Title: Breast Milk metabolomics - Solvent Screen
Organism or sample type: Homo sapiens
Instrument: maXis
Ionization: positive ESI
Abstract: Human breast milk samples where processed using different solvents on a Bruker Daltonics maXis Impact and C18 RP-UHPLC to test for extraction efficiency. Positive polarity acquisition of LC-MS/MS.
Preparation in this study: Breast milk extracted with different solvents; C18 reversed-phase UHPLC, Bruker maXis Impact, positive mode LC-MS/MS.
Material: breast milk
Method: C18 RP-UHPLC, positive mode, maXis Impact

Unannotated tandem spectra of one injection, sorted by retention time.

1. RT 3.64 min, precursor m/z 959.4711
strong (>30%): 286.175
medium (5-30%): 86.097 143.118 183.149 189.125 211.145 212.145 287.178 859.396
weak (<5%): 101.070 130.105 169.095 171.077 171.111 184.154 189.083 197.128 284.162 288.181 302.167 385.239 401.235 652.667 858.405 858.900 931.437

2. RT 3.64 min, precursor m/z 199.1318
strong (>30%): 156.963 174.974
medium (5-30%): 79.054 94.059 95.085 96.991 106.991 107.050 116.932 118.937 120.951 121.102 135.077 135.958 136.940 138.955 139.949 140.956 153.957 157.967 158.968 166.966 171.960 175.972 176.980 177.976 192.983 193.040

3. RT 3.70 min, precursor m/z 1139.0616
strong (>30%): 286.176
medium (5-30%): 120.085 123.010 126.058 127.047 129.103 173.088 183.149 189.121 201.082 211.146 212.173 221.100 244.144 252.132 261.159 287.177 327.167 365.101 385.239 415.135 517.768 814.887 985.285 1009.973 1027.235 1048.143 1067.523

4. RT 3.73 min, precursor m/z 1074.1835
strong (>30%): 286.176
medium (5-30%): 86.096 183.150 184.152 189.124 211.144 287.179 385.243
weak (<5%): 102.055 153.066 168.064 213.150 241.083 244.091 373.249 383.226 386.243 401.241 436.260 774.662 785.485 839.851 845.371 845.741 868.732 902.395 904.379 1053.510

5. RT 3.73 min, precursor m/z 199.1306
strong (>30%): 138.956 156.963 174.972 176.980
medium (5-30%): 81.080 103.068 106.992 119.013 120.955 122.104 122.949 125.940 128.985 130.012 134.939 136.047 140.957 141.964 154.970 157.960 158.969 159.973 162.960 169.136 171.968 175.976 181.968 194.992

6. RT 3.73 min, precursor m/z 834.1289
strong (>30%): 213.110 644.010
medium (5-30%): 84.047 101.071 129.064 155.087 156.074 162.075 171.111 200.980 214.118 226.120 254.809 365.109 556.531 559.668 567.090 623.902 633.737 635.279 645.011 645.284 667.462 670.053 674.290 692.378 756.410 819.052

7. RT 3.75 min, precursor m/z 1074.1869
strong (>30%): 286.176
medium (5-30%): 131.948 147.078 169.098 183.149 189.121 195.081 211.147 217.107 241.069 243.148 252.255 284.163 287.177 288.181 316.221 365.103 366.158 402.216 468.192 499.273 615.736 656.695 689.211 736.106 762.979 1071.016 1072.122

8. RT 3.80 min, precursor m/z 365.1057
strong (>30%): 365.104
medium (5-30%): 120.080 153.024 155.939 158.029 160.017 177.007 181.952 198.015 224.971 227.093 239.135 266.954 271.947 273.851 283.893 284.959 285.140 300.849 305.081 324.894 329.349 332.869 337.210 338.953 339.219 341.163 350.226

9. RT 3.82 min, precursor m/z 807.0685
strong (>30%): 159.113 183.150 211.144 286.176 287.178
medium (5-30%): 82.062 84.047 86.097 157.889 184.168 186.081 187.107 187.138 188.113 190.121 203.074 215.135 232.091 233.093 389.174 416.258 427.897 448.182 484.973 533.219 575.104 679.855 789.814

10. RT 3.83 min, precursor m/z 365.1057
strong (>30%): 365.106
medium (5-30%): 92.017 102.089 107.014 107.082 122.044 123.119 177.007 188.917 191.034 192.028 199.080 202.103 202.955 211.069 241.088 246.114 247.085 248.944 260.954 298.986 305.890 310.871 311.892 330.891 337.204 338.199 347.145

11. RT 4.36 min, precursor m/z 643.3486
strong (>30%): 115.088 116.070 226.118 328.165 507.222
medium (5-30%): 100.081 104.064 120.080 129.103 181.135 197.124 201.103 217.135 245.128 295.179 302.904 309.947 312.199 329.227 340.217 349.193 377.172 413.291 431.494 501.295 508.217 526.412 569.356

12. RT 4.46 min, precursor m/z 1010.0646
strong (>30%): 86.094 110.070 159.112 169.132 183.148 197.129 198.123 205.118 214.156 230.113 280.166 282.195 297.188 298.176 325.188 379.180 396.225 443.225 461.240 478.298 509.307 572.326 572.830 615.348 622.386 729.407 792.487 862.475

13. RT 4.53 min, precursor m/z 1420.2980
strong (>30%): 183.153 185.166 211.144 213.160 226.118 310.212 453.246 1144.667
medium (5-30%): 110.069 138.055 184.153 204.086 214.166 228.126 252.109 354.179 366.137 367.131 395.305 423.296 424.305 440.255 552.313 788.433 894.003 1143.654 1415.061 1420.305

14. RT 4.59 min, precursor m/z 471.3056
strong (>30%): 371.218 471.307
medium (5-30%): 101.025 123.118 125.096 133.067 144.070 145.050 160.178 162.074 175.223 202.109 207.036 249.136 281.173 284.188 302.194 311.896 324.215 325.215 331.190 354.356 372.219 394.803 399.347 404.852 409.859 441.921

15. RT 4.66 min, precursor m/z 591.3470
strong (>30%): 278.190
medium (5-30%): 233.133 234.138 279.192
weak (<5%): 52.957 76.907 105.069 115.052 117.073 162.079 197.082 204.090 215.099 221.115 232.117 262.852 263.878 278.240 280.196 306.001 313.161 360.308 373.863 380.840 393.900 432.279 483.307 536.779

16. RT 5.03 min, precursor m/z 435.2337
strong (>30%): 435.235
medium (5-30%): 64.947 93.070 106.066 123.072 157.049 167.915 183.061 233.083 233.947 234.997 243.951 255.883 264.945 279.981 281.894 291.347 328.873 331.218 347.186 350.937 354.888 375.861 377.851 379.172 395.863 408.974 413.812

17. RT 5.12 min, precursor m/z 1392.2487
strong (>30%): 138.056 167.082 168.063 169.098 183.148 198.126 204.086 211.143 226.119 245.130 268.167 314.151 326.180 366.139 367.233 410.236 460.217 461.212 578.290 579.324 682.365 736.367 961.493 1363.726 1365.731
medium (5-30%): 244.165 249.157 584.791

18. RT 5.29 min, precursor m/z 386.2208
strong (>30%): 183.069 201.079 219.090 237.102
medium (5-30%): 102.947 184.074 202.084 220.095 235.063 238.105 243.104 258.082 273.079 327.189 363.205
weak (<5%): 88.935 98.990 123.114 153.051 199.044 217.049 239.109 242.106 255.066 255.114 275.905 343.157 345.194

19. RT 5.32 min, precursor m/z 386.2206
strong (>30%): 201.080 219.090 237.100
medium (5-30%): 49.047 88.969 135.074 136.938 157.111 174.902 183.070 200.001 202.080 220.093 231.854 255.111 255.139 258.082 260.118 269.908 272.984 279.911 290.021 305.136 312.876 313.143 332.379 343.153 363.203

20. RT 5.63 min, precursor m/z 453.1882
strong (>30%): 211.097 247.120 453.187
medium (5-30%): 107.053 156.989 158.062 203.009 207.076 219.177 250.954 260.938 267.055 280.956 295.189 305.077 307.913 311.948 320.869 325.135 333.899 341.237 351.361 353.163 354.348 360.395 391.076 424.249 442.849

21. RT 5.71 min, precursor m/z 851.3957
strong (>30%): 437.193
medium (5-30%): 183.149 211.143 226.118 436.256 438.196 439.199
weak (<5%): 115.084 120.080 129.100 136.076 157.098 159.090 169.132 183.112 185.092 197.129 200.139 217.081 217.133 226.154 227.101 233.127 318.145 323.172 354.176 440.211 480.326

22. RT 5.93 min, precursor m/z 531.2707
strong (>30%): 119.085
medium (5-30%): 120.088 133.064 135.080 263.126
weak (<5%): 91.053 107.085 111.043 117.068 129.054 134.067

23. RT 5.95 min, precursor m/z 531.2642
strong (>30%): 119.083
medium (5-30%): 103.054 106.072 114.090 118.085 120.085 157.103 177.088 181.100 189.036 226.036 248.038 282.911 296.871 300.120 335.319 366.871 381.804 400.791 409.043 425.976 437.187 438.197 468.343 485.149 491.126 507.838 524.835

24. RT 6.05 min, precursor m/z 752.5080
strong (>30%): 437.192
medium (5-30%): 86.095 103.052 136.076 183.150 226.121 280.174 307.210 312.180 318.155 338.305 345.218 365.097 367.233 438.195 451.399 486.239 510.260 553.866 581.304 581.380 605.754 615.219 620.496 648.955 657.231 671.567 729.412

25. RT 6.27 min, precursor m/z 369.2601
strong (>30%): 369.259
medium (5-30%): 86.099 154.939 176.006 186.080 187.039 189.108 189.789 190.961 193.949 202.126 211.100 215.893 229.110 243.936 245.111 245.933 247.126 247.936 265.131 269.918 296.992 297.997 313.900 323.185 360.361 367.249 367.330

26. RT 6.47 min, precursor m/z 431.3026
strong (>30%): 112.028 131.001 203.111 223.049
medium (5-30%): 112.991 114.025 121.032 149.012 167.022 183.175 224.052 239.133 257.142 258.142 275.154 276.157 293.166 294.195 294.695 331.179 332.181 349.190
weak (<5%): 99.019 103.022 113.030 119.082 134.995 225.050

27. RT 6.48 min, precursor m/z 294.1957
strong (>30%): 112.027 131.002 149.013 223.049 239.132 257.143 275.153
medium (5-30%): 83.983 90.024 98.976 100.974 100.991 103.022 108.053 109.115 112.991 114.031 119.089 121.033 136.938 167.024 199.103 241.134 258.147 269.912 273.142 276.155 277.150

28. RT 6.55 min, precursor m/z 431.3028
strong (>30%): 112.028 131.002 149.012 203.112 223.048 257.143 275.152 294.195 331.179 349.187
medium (5-30%): 95.089 112.992 121.034 167.022 183.174 184.106 194.107 212.117 224.049 239.131 257.211 258.214 276.155 293.161 294.696 313.165 332.181 350.195

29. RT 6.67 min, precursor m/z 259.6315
strong (>30%): 118.921 136.932 154.944 172.953
medium (5-30%): 49.972 102.926 140.877 176.964 177.951 183.096 183.126 185.102 190.958 191.942 194.969 198.971 202.053 203.057 204.180 212.927 214.992 215.123 228.977 231.928 234.935 236.878 248.938 252.946

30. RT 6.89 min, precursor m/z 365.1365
strong (>30%): 105.000 365.134
medium (5-30%): 106.996 132.957 179.104 235.168 243.098 277.181 297.114 315.127
weak (<5%): 57.935 90.977 95.083 155.072 156.101 159.126 171.072 177.021 177.123 200.043 229.053 241.196 277.071 281.053 321.128 323.223 338.156 343.168

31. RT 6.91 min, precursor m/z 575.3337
strong (>30%): 299.162
medium (5-30%): 300.165 317.171 318.174
weak (<5%): 136.128 235.167 239.095 240.166 247.057 261.171 266.844 270.170 277.177 281.140 289.166 293.873 299.361 301.141 301.171 312.191 319.020 331.905 339.162 360.886 365.136 369.161 392.861 419.823

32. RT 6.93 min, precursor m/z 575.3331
strong (>30%): 299.163 365.129
medium (5-30%): 98.984 197.046 245.189 265.100 271.223 280.943 289.227 297.240 300.163 301.056 309.174 318.183 359.253 360.369 381.879 392.859 404.172 411.224 417.346 422.977 442.339 457.956 480.161 519.317 524.430 524.954

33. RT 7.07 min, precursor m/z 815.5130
strong (>30%): 815.512
medium (5-30%): 184.073
weak (<5%): 193.090 195.095 201.883 211.144 265.188 278.915 365.098 397.015 399.152 402.145 473.191 481.355 573.313 586.203 588.284 598.384 600.896 619.828 623.783 633.552 645.390 657.833 664.436 712.944 714.681 731.336

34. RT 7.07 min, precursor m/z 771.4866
strong (>30%): 771.485
weak (<5%): 89.066 115.078 152.045 184.070 251.167 265.256 301.135 302.883 357.931 369.158 428.041 428.156 463.221 468.834 489.321 494.992 495.068 500.994 509.129 510.889 518.778 550.718 582.805 604.737 629.351 651.566 685.375

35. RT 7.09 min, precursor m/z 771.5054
strong (>30%): 771.506
weak (<5%): 135.085 135.115 184.080 199.079 219.165 229.119 245.154 291.242 297.076 306.138 314.162 315.195 321.059 408.852 420.245 455.296 467.315 469.332 475.196 518.207 555.988 592.714 607.195 637.869 641.434 685.387 769.834

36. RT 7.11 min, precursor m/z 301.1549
strong (>30%): 239.142 257.151 275.165 301.153
medium (5-30%): 91.060 95.089 97.007 99.083 113.036 124.092 129.028 130.054 136.936 149.029 154.947 168.013 183.139 197.025 198.996 223.005 240.145 261.146 271.100 276.168 277.202 279.062 293.173 297.082

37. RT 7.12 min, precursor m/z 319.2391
strong (>30%): 239.142 257.152 275.165 293.175 319.238
medium (5-30%): 84.963 111.048 113.066 135.127 135.143 147.044 149.022 155.042 167.037 195.020 201.173 215.048 219.128 220.870 239.063 245.112 253.089 255.224 258.158 271.096 276.173 294.174 303.239

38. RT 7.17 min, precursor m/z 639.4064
strong (>30%): 639.406
weak (<5%): 119.052 155.071 215.092 227.125 232.093 239.132 257.143 271.153 275.154 276.161 287.142 293.175 301.140 302.144 315.075 335.127 337.231 341.209 365.130 375.199 439.306 453.250 513.273 553.295 637.751

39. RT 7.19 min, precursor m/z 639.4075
strong (>30%): 639.407
weak (<5%): 91.056 107.049 199.095 239.133 257.140 258.098 265.958 275.154 287.156 293.161 301.140 311.047 337.235 341.209 359.211 363.254 365.131 375.200 400.165 400.344 440.322 499.856 526.307 553.295 572.723 574.951 637.305

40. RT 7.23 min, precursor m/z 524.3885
strong (>30%): 184.080
medium (5-30%): 86.099 104.110 125.005 185.085 341.315 342.324 506.374 524.389
weak (<5%): 126.035 163.022 166.070 173.032 180.969 217.135 225.115 258.120 267.173 267.275 303.196 322.238 354.314

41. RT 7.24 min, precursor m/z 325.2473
strong (>30%): 112.032 131.006 149.016 223.055 267.173 285.183 286.190 303.194 304.197
medium (5-30%): 85.105 86.980 90.017 103.027 109.104 110.026 112.995 114.028 131.028 134.999 136.061 167.029 224.058 241.062 268.176 290.184 305.200 307.186 325.247

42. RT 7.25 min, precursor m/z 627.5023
strong (>30%): 325.247
medium (5-30%): 112.032 217.135 223.057 322.237 322.739 326.250
weak (<5%): 323.240 327.251 359.222

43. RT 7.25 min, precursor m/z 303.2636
strong (>30%): 95.088 109.104 211.214
medium (5-30%): 77.041 81.072 82.075 85.103 93.073 96.091 97.105 103.080 107.088 110.109 111.118 112.124 123.121 135.118 137.139 145.127 151.154 193.201 212.212 229.225 230.230 285.255 286.256
weak (<5%): 89.061 244.270

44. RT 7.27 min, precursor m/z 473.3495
strong (>30%): 112.028 131.002 217.128 223.049 303.183 322.226
medium (5-30%): 93.019 111.968 112.990 113.031 121.028 149.015 167.020 219.124 223.013 224.052 267.163 268.164 285.173 285.239 304.186 321.195 339.217 341.190 347.738 359.209 360.213 377.221

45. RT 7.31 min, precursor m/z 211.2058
strong (>30%): 112.990 131.001 149.012
medium (5-30%): 81.069 82.982 91.054 95.085 98.977 99.949 103.023 107.045 109.074 119.072 120.079 123.076 130.962 134.035 143.068 147.011 150.019 150.071 153.005 155.079 167.025 169.087 171.033 172.028 196.076

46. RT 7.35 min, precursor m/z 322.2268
strong (>30%): 131.002 267.163 285.172 303.184
medium (5-30%): 95.085 98.974 101.000 109.100 112.027 112.991 113.026 149.011 149.144 153.025 167.023 178.978 217.126 223.048 224.050 268.169 275.156 281.710 285.243 286.174 287.176 295.094 301.167 304.185

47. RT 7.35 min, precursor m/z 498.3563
strong (>30%): 131.000 149.012 196.112 217.126 223.050 285.174 303.183 317.179 335.185 347.233 359.207
medium (5-30%): 95.084 112.027 112.990 121.100 167.022 197.115 205.120 261.220 267.163 271.162 272.163 321.200 322.225 322.721 347.735 355.211 377.222

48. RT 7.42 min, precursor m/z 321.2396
strong (>30%): 267.163 285.174 303.184 321.242
medium (5-30%): 66.915 93.067 98.976 101.025 107.084 109.103 112.029 121.101 131.000 136.931 145.046 148.119 149.016 167.019 168.106 173.114 271.164 277.084 279.100 286.180 286.811 299.131 304.188 315.130

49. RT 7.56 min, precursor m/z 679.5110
strong (>30%): 351.251 352.252
medium (5-30%): 184.074 185.077 349.175
weak (<5%): 348.245 348.742 349.235 350.240 350.308 352.298 353.257 367.215 371.763

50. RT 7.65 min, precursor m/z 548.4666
strong (>30%): 219.174 270.280 548.465
medium (5-30%): 86.987 112.025 131.004 142.980 150.044 153.839 169.068 169.985 199.133 204.146 217.975 219.208 220.178 220.229 221.120 241.113 271.282 288.065 288.290 297.180 337.200 361.249 367.186 372.264 397.347

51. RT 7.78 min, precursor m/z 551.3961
strong (>30%): 197.119 243.143 319.193 337.204 374.255 374.757
medium (5-30%): 81.080 95.084 109.099 119.082 131.002 134.992 137.135 149.010 163.148 167.022 206.125 223.043 237.215 245.225 263.239 264.239 337.272 338.209 347.207 355.212 375.259 393.230
